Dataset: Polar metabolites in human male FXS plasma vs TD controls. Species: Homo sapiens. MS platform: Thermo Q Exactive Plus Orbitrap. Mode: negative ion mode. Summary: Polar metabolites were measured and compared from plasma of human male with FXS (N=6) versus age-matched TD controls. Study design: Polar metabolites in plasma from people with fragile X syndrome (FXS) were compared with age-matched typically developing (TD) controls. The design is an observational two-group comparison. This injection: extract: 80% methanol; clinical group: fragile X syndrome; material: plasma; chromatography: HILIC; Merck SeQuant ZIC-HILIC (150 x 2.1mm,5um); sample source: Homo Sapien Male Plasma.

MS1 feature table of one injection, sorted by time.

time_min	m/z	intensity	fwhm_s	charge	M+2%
8.68	617.275	8.7e4	10	-	-
8.68	540.119	8.3e4	7	-	-
8.68	291.129	3.2e5	6	-	-
8.68	675.040	8.0e4	14	-	-
8.70	88.039	5.6e5	7	-	-
8.70	91.029	4.3e5	6	-	-
8.70	171.067	4.0e5	6	-	-
8.70	186.078	3.1e5	6	-	-
8.70	133.050	3.0e5	10	-	-
8.70	108.039	1.1e5	6	-	-
8.70	266.089	1.0e5	7	-	-
8.73	71.012	2.7e5	23	-	-
8.73	202.073	1.4e5	6	-	-
8.73	447.038	1.2e5	8	-	-
8.73	113.034	1.2e5	6	-	-
8.73	504.126	1.9e5	10	-	-
8.73	291.130	1.4e5	6	-	-
8.73	683.035	1.4e5	13	-	-
8.73	603.260	1.3e5	7	-	-
8.73	389.009	1.2e5	14	-	-
8.75	166.523	3.8e5	11	-	-
8.75	94.976	2.0e5	9	-	-
8.75	154.086	1.3e5	13	-	-
8.75	181.071	1.1e5	143	-	-
8.75	127.039	9.3e4	6	-	-
8.75	94.991	9.3e4	13	-	-
8.75	108.044	8.2e4	7	-	-
8.77	88.039	6.0e5	4	-	-
8.77	315.026	5.9e5	14	-	-
8.77	315.222	1.5e5	16	-	-
8.77	315.012	1.5e5	10	-	-
8.77	199.029	1.2e5	16	-	-
8.77	120.995	1.0e5	13	-	-
8.77	75.677	7.1e4	10	-	-
8.78	629.102	1.5e5	12	-	-
8.78	260.035	1.1e5	11	-	-
8.80	174.087	5.6e5	13	-	-
8.80	175.994	2.1e5	11	-	-
8.80	176.992	1.8e5	14	-	-
8.80	74.992	1.7e5	23	-	-
